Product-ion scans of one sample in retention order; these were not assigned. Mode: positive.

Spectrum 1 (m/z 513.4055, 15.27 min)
peak_mz	71.0860	82.0245	95.0860	113.0614	119.0876	135.0456	147.1187	153.1853	167.1087	181.0471	199.0576	215.1224	217.1946	245.2263	255.1240	256.1282	327.2560	341.1953	380.3456	381.3539	422.3179	423.3154	423.3456	424.3309	454.3408	454.3763	454.4458	455.3174	455.3487	456.3546	457.3496	477.4238	478.4417	479.4181	511.3526	511.3971
Relative intensity	29	27	40	25	41	24	31	23	26	78	65	23	34	27	103	25	39	25	45	35	999	240	96	31	857	226	31	191	258	57	46	24	56	24	64	50

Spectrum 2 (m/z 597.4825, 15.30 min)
peak_mz	145.1245	163.1120	189.0879	190.1227	192.1389	225.0758	236.1284	262.1062	263.1148	264.1224	265.1255	280.1165	282.1336	283.1382	336.1812	337.1810	338.1963	339.1992
Relative intensity	29	33	28	51	92	49	41	134	22	999	160	47	316	43	48	21	378	92

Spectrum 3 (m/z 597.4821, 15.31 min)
peak_mz	163.1106	189.0883	190.1223	192.1391	225.0768	236.1282	262.1070	264.1234	265.1283	280.1190	281.1245	282.1335	283.1374	336.1772	337.1932	338.1941	339.1966	394.2611	450.3232
Relative intensity	39	30	37	119	40	38	86	999	158	33	26	324	51	41	26	376	100	23	21

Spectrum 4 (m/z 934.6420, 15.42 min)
peak_mz	219.1751	259.1688	260.1726	415.1735	416.1763	438.5011	439.5009	471.2383	472.2401	527.3005	528.3025	529.3096	581.2378	582.2405	583.3593	584.3657	619.2891	637.2996	638.3023	639.4257	640.4258	675.3557	693.3627	694.3641	695.3636	731.4155	732.4200	749.4248	750.4294	751.4283	787.4753	805.4857	806.4871	861.5419	862.5496	934.6367
Relative intensity	65	180	39	150	48	123	43	242	63	563	155	40	158	63	124	42	46	386	134	112	42	104	682	250	57	143	73	948	446	86	55	280	136	88	45	999

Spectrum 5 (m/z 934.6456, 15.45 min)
peak_mz	219.1743	259.1688	415.1751	416.1787	471.2374	472.2412	527.3005	528.3026	563.2262	581.2378	582.2418	583.3621	584.3652	619.2906	637.3010	638.3036	639.4249	640.4274	675.3533	676.3544	693.3633	694.3657	695.3687	731.4148	732.4166	749.4271	750.4292	751.4313	787.4766	805.4885	806.4907	807.4932	843.5407	861.5483	862.5527	934.6431
Relative intensity	39	31	93	21	135	35	285	91	19	99	33	77	28	30	225	85	68	25	65	26	377	165	35	110	52	719	275	61	28	178	90	22	18	52	30	999

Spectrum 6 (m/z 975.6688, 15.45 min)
peak_mz	81.0715	163.1542	205.1200	219.1768	438.4971	459.1919	749.4346	750.4286	775.4349	814.6662	975.6635
Relative intensity	7	6	13	8	16	8	5	5	8	7	999

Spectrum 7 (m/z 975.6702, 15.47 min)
peak_mz	205.1238	693.3679	796.6685	814.6591	815.6699	975.6653
Relative intensity	13	5	8	15	9	999

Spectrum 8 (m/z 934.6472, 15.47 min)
peak_mz	219.1743	415.1751	416.1784	471.2373	472.2410	527.3004	528.3037	563.2267	581.2379	582.2416	583.3624	584.3659	619.2878	637.3005	638.3029	639.3056	639.4236	640.4262	675.3517	676.3539	693.3637	694.3658	695.3704	731.4146	732.4169	749.4269	750.4281	751.4315	787.4765	805.4879	806.4904	807.4926	843.5370	861.5489	862.5535	934.6424
Relative intensity	40	97	21	147	38	315	98	17	114	36	82	30	35	246	95	18	71	27	72	26	410	177	35	121	52	768	283	64	31	183	94	23	18	53	30	999

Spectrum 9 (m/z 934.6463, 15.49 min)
peak_mz	219.1737	415.1750	416.1769	471.2370	472.2387	527.2997	528.3019	563.2241	581.2366	582.2416	583.3600	584.3666	619.2880	637.3002	638.3026	639.3066	639.4232	640.4282	675.3519	676.3557	693.3621	694.3650	695.3669	731.4136	732.4167	749.4250	750.4272	751.4295	787.4767	805.4859	806.4900	807.4914	861.5489	862.5496	917.6099	934.6393
Relative intensity	59	120	25	201	46	411	136	19	129	45	105	37	34	301	102	20	86	31	73	24	506	211	40	139	54	778	356	70	34	242	121	26	68	38	19	999

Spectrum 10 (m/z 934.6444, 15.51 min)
peak_mz	219.1743	415.1750	438.5012	471.2371	472.2408	527.2991	527.3680	528.3031	563.2226	581.2382	582.2431	583.3603	584.3649	619.2896	637.2983	638.3015	639.3102	639.4213	640.4276	675.3488	676.3602	693.3620	694.3632	695.3683	731.4133	732.4172	749.4255	750.4296	751.4302	787.4721	805.4850	806.4912	807.4880	861.5488	862.5530	934.6390
Relative intensity	61	129	33	229	47	527	23	146	24	149	52	107	39	35	318	96	22	95	42	85	28	592	214	51	159	65	881	373	78	42	274	157	21	70	35	999

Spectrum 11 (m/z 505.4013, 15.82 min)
peak_mz	95.0847	113.1336	143.0807	149.1308	175.1467	191.1802	199.1133	200.1122	203.1753	205.1959	217.1218	217.2103	227.1052	237.1339	245.1152	246.1219	251.2010	263.1241	301.2130	329.2459	330.2570	357.2505	375.2502	376.2567	455.3919	465.3705	469.4049	470.4030	471.4038	472.3959	474.4110	487.3752	488.3832	489.4173	490.4180	491.4193
Relative intensity	54	38	43	74	40	99	145	44	36	301	199	36	81	40	337	42	65	78	80	394	62	58	414	91	45	50	343	79	152	39	38	496	185	999	394	41

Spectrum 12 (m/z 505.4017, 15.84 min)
peak_mz	133.0822	143.0807	155.0870	161.1324	163.1455	181.1007	189.0927	199.1094	205.1945	217.1220	223.1692	227.1054	237.1373	245.1171	263.1258	301.2107	329.2460	329.2994	330.2487	357.2453	375.2506	376.2619	426.3799	427.3826	444.3849	455.3875	465.3670	469.4058	470.4000	471.3381	471.4058	487.3764	488.3825	489.4122	490.4104	503.4179
Relative intensity	42	47	87	48	38	39	60	100	121	318	38	61	41	401	132	133	426	41	120	93	244	44	65	40	43	56	62	124	43	49	74	300	149	999	273	57

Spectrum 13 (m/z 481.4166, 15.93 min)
peak_mz	113.0960	121.1007	133.0946	137.1320	149.1357	165.0864	177.0903	177.1096	191.1766	203.1792	205.1907	207.1015	219.1727	247.1322	275.1628	311.2733	331.2254	405.3553	423.3597	424.3636	445.3636	463.3727	467.3503	481.4211
Relative intensity	21	32	24	36	23	29	43	25	75	39	46	465	20	38	22	77	26	33	999	154	40	62	90	30

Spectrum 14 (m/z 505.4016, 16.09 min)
peak_mz	109.0983	143.0841	189.0892	192.1787	203.1812	205.1979	206.1966	207.1747	217.1273	227.1076	245.1140	263.1259	274.2557	301.2139	302.2204	329.2451	375.2507	376.2561	407.3321	407.3626	408.3729	425.3761	426.3754	427.3840	465.3687	466.3711	467.3837	471.4002	472.3990	475.3888	487.3718	488.3855	489.4132	489.4891	490.4146	491.4067
Relative intensity	24	121	185	35	25	31	27	44	43	37	46	71	23	112	90	71	97	31	27	22	45	102	122	51	247	92	26	26	28	27	134	51	999	48	325	45

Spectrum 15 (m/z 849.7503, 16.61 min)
peak_mz	95.0854	109.1012	147.1165	149.1318	163.1474	177.1642	189.1634	191.1792	203.1791	217.1948	218.1982	221.1882	235.2046	257.2255	283.2413	407.3666	408.3692	425.3773	426.3802	427.3833
Relative intensity	27	26	24	35	27	120	85	100	121	193	28	48	55	28	25	387	119	999	327	40

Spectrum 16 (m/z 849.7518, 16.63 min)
peak_mz	109.1016	149.1321	163.1477	177.1640	189.1638	191.1797	203.1795	217.1950	218.1982	221.1894	235.2052	257.2258	283.2414	407.3673	408.3701	425.3783	426.3809	427.3838
Relative intensity	20	23	22	90	75	88	106	158	23	40	52	28	21	321	105	999	280	36

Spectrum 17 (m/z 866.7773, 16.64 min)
peak_mz	177.1638	189.1637	191.1796	203.1798	217.1950	221.1892	235.2061	407.3661	408.3699	425.3780	426.3815	427.3842	442.4037	443.4073
Relative intensity	49	46	48	63	76	24	27	217	61	999	316	44	233	79

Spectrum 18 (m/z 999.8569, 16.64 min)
peak_mz	95.0855	107.0865	109.1010	121.1009	123.1165	135.1169	137.1330	149.1327	163.1483	167.1064	177.1632	189.1635	191.1797	192.1830	203.1793	205.1948	217.1951	218.1973	219.2110	409.3833	410.3865	411.3887
Relative intensity	42	20	75	46	51	40	29	120	81	122	21	66	400	58	64	142	162	21	115	999	308	34

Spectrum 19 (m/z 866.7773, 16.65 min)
peak_mz	177.1642	189.1636	191.1785	203.1798	217.1948	221.1895	235.2065	407.3667	408.3712	425.3780	426.3817	427.3860	442.4042	443.4062
Relative intensity	50	44	42	56	71	24	28	208	65	999	340	44	268	83

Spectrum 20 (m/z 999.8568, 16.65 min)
peak_mz	95.0860	109.1014	121.1016	123.1168	135.1164	137.1320	149.1320	163.1481	167.1063	189.1638	191.1797	192.1825	203.1792	205.1949	217.1949	218.1981	219.2110	220.2140	409.3831	410.3860	411.3885
Relative intensity	47	76	49	47	47	28	110	79	123	62	372	49	55	138	164	27	112	22	999	314	36

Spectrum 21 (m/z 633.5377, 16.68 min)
peak_mz	95.0855	109.0998	119.0857	121.1001	123.1165	135.1217	137.1315	147.1133	149.1335	161.1337	163.1458	167.1060	169.0495	175.1496	177.1626	189.1600	191.1787	195.0638	203.1767	205.1939	217.1931	219.2084	223.0599	241.0707	242.0748	243.0689	245.2273	297.1332	298.1332	299.1462	315.1433	316.1435	371.1938	409.3821	410.3875	601.4869
Relative intensity	128	146	57	69	88	88	47	50	193	71	102	61	72	38	43	83	606	63	107	194	313	249	81	482	384	51	42	179	120	46	74	56	51	999	119	119

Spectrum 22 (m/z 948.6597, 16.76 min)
peak_mz	83.0484	197.0820	205.1225	219.1751	219.2119	259.1656	425.3815	429.1900	430.2028	441.3565	485.2508	486.2557	487.2507	541.3137	542.3205	543.3231	595.2506	596.2665	597.3782	598.3877	651.3145	651.3843	652.3201	653.4395	654.4434	707.3784	708.3831	709.3832	763.4416	764.4519	765.4540	819.5007	948.6545
Relative intensity	17	24	20	89	21	17	14	182	20	13	360	113	15	666	197	46	215	45	76	62	277	22	125	103	39	397	199	30	438	167	31	64	999

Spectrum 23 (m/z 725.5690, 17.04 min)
peak_mz	177.1644	248.1255	250.1449	266.1382	276.1262	294.1339	295.1364	312.1436	313.1494	354.1554	406.2590	409.3821	424.2680	466.2828	512.3617	536.3943	537.3920	666.5318	725.5607
Relative intensity	32	47	21	31	21	999	157	169	35	37	53	24	118	58	38	98	33	67	22

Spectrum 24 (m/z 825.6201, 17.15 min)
peak_mz	306.1686	332.1485	334.1656	335.1658	350.1605	351.1643	352.1757	353.1790	394.1822	412.1951	462.2837	464.2996	465.3026	524.3207	525.3247	576.4232	577.4297	636.4457	637.4496	748.5702	749.5744	825.6214
Relative intensity	25	34	389	54	80	27	999	210	27	32	25	389	95	76	25	79	35	127	62	79	37	170

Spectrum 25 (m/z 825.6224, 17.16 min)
peak_mz	306.1680	332.1487	334.1634	335.1664	350.1607	352.1759	353.1785	370.1852	394.1826	412.1966	464.3008	465.3069	524.3184	576.4234	577.4249	636.4440	637.4423	748.5695	749.5783	825.6182
Relative intensity	21	29	408	69	50	999	169	28	34	37	276	87	44	71	24	109	44	39	28	97

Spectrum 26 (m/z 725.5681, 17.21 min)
peak_mz	123.1155	149.1340	175.1501	177.1640	208.1327	250.1431	251.1476	276.1234	294.1337	295.1353	296.1412	312.1445	313.1469	406.2578	407.2606	407.3702	408.3692	409.3845	424.2671	425.2780	512.3574	536.3946	537.3964
Relative intensity	23	28	26	60	26	489	81	22	999	164	21	281	55	102	24	28	23	23	126	30	101	207	54

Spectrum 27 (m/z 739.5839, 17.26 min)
peak_mz	244.1314	251.0910	269.1008	280.1535	290.1372	306.1322	308.1487	309.1514	311.1125	324.1424	326.1595	327.1615	381.2266	409.3781	420.2754	438.2847	439.2867	550.4097	551.4137	553.3721	662.5345	663.5340	739.5783
Relative intensity	21	179	202	21	32	65	999	169	60	34	338	55	51	20	56	317	78	146	65	39	60	24	22

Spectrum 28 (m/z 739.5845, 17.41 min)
peak_mz	251.0913	262.1424	290.1370	306.1332	307.1346	308.1490	309.1516	310.1530	324.1451	326.1584	327.1606	420.2743	438.2842	439.2890	480.2900	550.4108	551.4121	662.5342
Relative intensity	25	38	46	61	26	999	185	20	25	173	27	88	124	33	23	195	77	28

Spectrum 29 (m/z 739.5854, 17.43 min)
peak_mz	251.0903	262.1441	290.1365	306.1324	308.1493	309.1519	326.1594	420.2729	421.2778	438.2836	439.2882	480.2959	550.4093	551.4125
Relative intensity	31	38	43	39	999	178	158	71	22	120	32	24	212	69

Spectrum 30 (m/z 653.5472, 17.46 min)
peak_mz	113.1316	163.1107	190.1220	192.1385	207.0659	225.0760	236.1280	243.0860	262.1072	263.1092	264.1230	265.1254	280.1169	281.1203	282.1329	283.1361	355.2112	392.2411	394.2570	395.2623	409.3834	467.3351	506.3826
Relative intensity	21	23	33	88	39	329	32	121	123	33	999	162	175	51	595	85	110	34	132	31	20	50	22

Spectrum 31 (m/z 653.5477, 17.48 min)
peak_mz	113.1322	163.1102	179.0712	190.1216	192.1389	207.0639	220.0985	225.0758	234.1115	236.1254	243.0858	262.1071	263.1108	264.1229	265.1262	280.1175	281.1214	282.1327	283.1357	355.2124	392.2428	393.2472	394.2582	395.2633	409.3808	467.3357	504.3669	505.3739	506.3794
Relative intensity	24	26	22	34	78	59	38	602	24	31	194	368	78	999	147	456	116	648	104	160	105	42	143	26	36	110	33	24	26

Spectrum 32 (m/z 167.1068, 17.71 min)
peak_mz	79.0537	81.0700	83.0486	85.0697	91.0627	93.0346	93.0697	95.0519	95.8903	97.0639	99.0836	100.0853	105.0691	107.0488	107.0874	109.0748	111.0433	113.0614	121.0678	121.1015	122.1024	124.0884	125.0557	125.0716	125.0947	125.9521	126.0760	131.0859	133.0869	140.0416	147.0818	149.0192	149.0961	150.0622	150.1083	151.0915
Relative intensity	144	477	112	50	59	116	941	130	62	256	91	79	126	821	272	86	330	83	333	999	84	319	141	148	55	75	122	430	47	88	58	82	939	278	77	57

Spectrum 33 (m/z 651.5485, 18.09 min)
peak_mz	73.0789	88.0810	95.0866	109.0981	121.0988	123.1146	133.0996	135.1178	137.1338	147.1181	149.1329	151.1436	161.1291	163.1470	177.1617	189.1638	191.1784	192.1813	203.1779	204.1850	205.1955	207.1388	208.1362	217.1933	219.2081	225.1515	257.2291	259.2367	271.2444	299.2702	327.2973	409.3808	410.3891	411.3966	601.4897	602.4811
Relative intensity	38	25	42	54	46	40	37	46	24	79	110	21	31	41	28	22	321	27	76	37	183	95	31	92	33	35	31	38	37	23	23	999	263	29	38	26

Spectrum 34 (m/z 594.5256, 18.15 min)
peak_mz	95.0853	107.0854	109.1012	121.1006	123.1163	133.1003	135.1160	137.1314	147.1169	149.1320	150.1347	161.1311	163.1476	175.1470	177.1640	187.1467	189.1632	191.1789	192.1823	203.1785	204.1828	205.1944	206.1977	217.1938	219.2079	231.2113	245.2254	257.2264	271.2393	285.2552	299.2740	327.3039	409.3819	410.3849	411.3877	427.3911
Relative intensity	84	35	138	73	75	38	84	50	53	199	31	50	88	30	108	26	54	441	69	285	43	307	32	163	51	49	35	28	31	45	52	30	999	344	41	29

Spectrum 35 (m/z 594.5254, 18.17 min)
peak_mz	81.0707	95.0856	107.0843	109.1013	111.1172	121.1011	123.1166	133.1011	135.1165	137.1323	147.1167	149.1318	161.1328	163.1471	175.1487	177.1627	189.1639	191.1788	192.1819	203.1788	204.1830	205.1943	206.1983	217.1937	218.1972	219.2102	231.2088	243.2115	245.2242	257.2256	285.2570	299.2731	327.3039	409.3820	410.3848	411.3867
Relative intensity	30	98	42	154	27	69	71	27	112	53	43	195	40	75	52	106	68	450	78	298	50	296	49	191	39	48	41	28	40	32	47	54	32	999	316	50

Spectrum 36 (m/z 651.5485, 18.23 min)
peak_mz	77.0452	83.0883	95.0863	109.1001	121.1005	123.1117	135.1156	145.1041	147.1177	149.1282	161.1343	163.1482	167.1074	177.1605	178.1633	187.1485	189.1652	191.1778	203.1806	217.1846	217.2361	219.2073	231.2075	245.2197	254.1350	259.2354	282.1310	283.1309	409.3815	409.4422	410.3829	411.3908	424.3606	425.3808	601.4758	602.4948
Relative intensity	55	52	120	106	112	62	92	46	46	66	46	116	44	82	48	52	55	310	177	59	79	193	63	84	58	46	146	56	999	46	266	56	70	112	105	52

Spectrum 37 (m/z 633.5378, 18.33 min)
peak_mz	95.0863	107.0843	109.1011	121.1005	123.1166	133.0634	135.1156	137.1354	147.1161	149.1327	161.1302	163.1471	167.1038	175.1503	177.1671	187.1479	189.1645	191.1781	192.1839	193.1942	203.1809	204.1819	205.1937	217.1942	219.2097	223.1350	257.2301	271.2440	273.2635	299.2741	407.3684	408.3752	409.3838	409.4384	410.3850	601.4844
Relative intensity	141	51	144	82	73	35	92	37	97	228	36	115	54	43	67	38	138	419	45	36	217	62	202	214	66	44	60	79	34	63	101	47	999	48	128	82

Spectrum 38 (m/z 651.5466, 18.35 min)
peak_mz	81.0769	83.0876	109.0992	121.1017	123.1126	135.1157	147.1158	149.1001	149.1302	151.1136	161.1351	175.1423	177.1622	189.1650	190.1654	191.1791	203.1772	205.1958	207.1038	209.1172	217.1942	220.2122	225.1098	226.1191	231.2182	257.2260	407.3640	409.3824	409.4343	410.3863	411.4210	423.3545	425.3834	601.4837	602.4745	603.4882
Relative intensity	64	48	55	81	54	33	74	33	41	30	69	30	62	31	32	224	75	160	37	40	95	41	79	29	37	36	64	999	61	173	39	37	69	159	30	43

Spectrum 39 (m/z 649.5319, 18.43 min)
peak_mz	88.0775	95.0836	105.0721	109.1002	121.0994	123.1187	124.0839	133.0960	135.1166	147.1126	149.1307	155.9213	163.1528	165.1274	175.1517	177.1677	191.0913	191.1023	191.1783	203.1817	204.1651	204.2143	207.0999	217.1959	225.1160	284.2966	297.2515	309.2754	381.3098	407.3674	409.3794	410.3891	601.4950	602.4870	647.4921	649.5372
Relative intensity	129	150	97	213	144	312	147	141	209	135	449	95	138	112	197	245	135	199	316	113	97	95	104	211	125	87	118	115	86	269	999	205	369	213	123	98

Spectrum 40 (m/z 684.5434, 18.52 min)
peak_mz	71.0877	137.1314	149.0590	149.1326	169.0501	177.0561	191.1780	195.0645	197.0800	203.1805	221.0448	222.0512	223.0635	239.0549	240.0589	241.0713	242.0731	257.0654	259.0790	295.1172	297.1329	313.1280	314.1321	315.1435	351.1827	369.1907	409.3824	410.3864	425.2532	426.2565	427.2705	481.3165	537.3773	538.3818	539.3925	667.5138
Relative intensity	39	59	96	42	90	77	54	72	43	39	254	38	72	999	127	661	40	409	55	197	405	698	119	482	78	168	147	53	563	169	224	63	235	77	70	67

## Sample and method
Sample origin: Euphorbia platyclada
MS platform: Maxis II q-TOF
Preparation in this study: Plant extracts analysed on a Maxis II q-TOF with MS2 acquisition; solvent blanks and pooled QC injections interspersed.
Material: stem
Dataset: Various plant parts
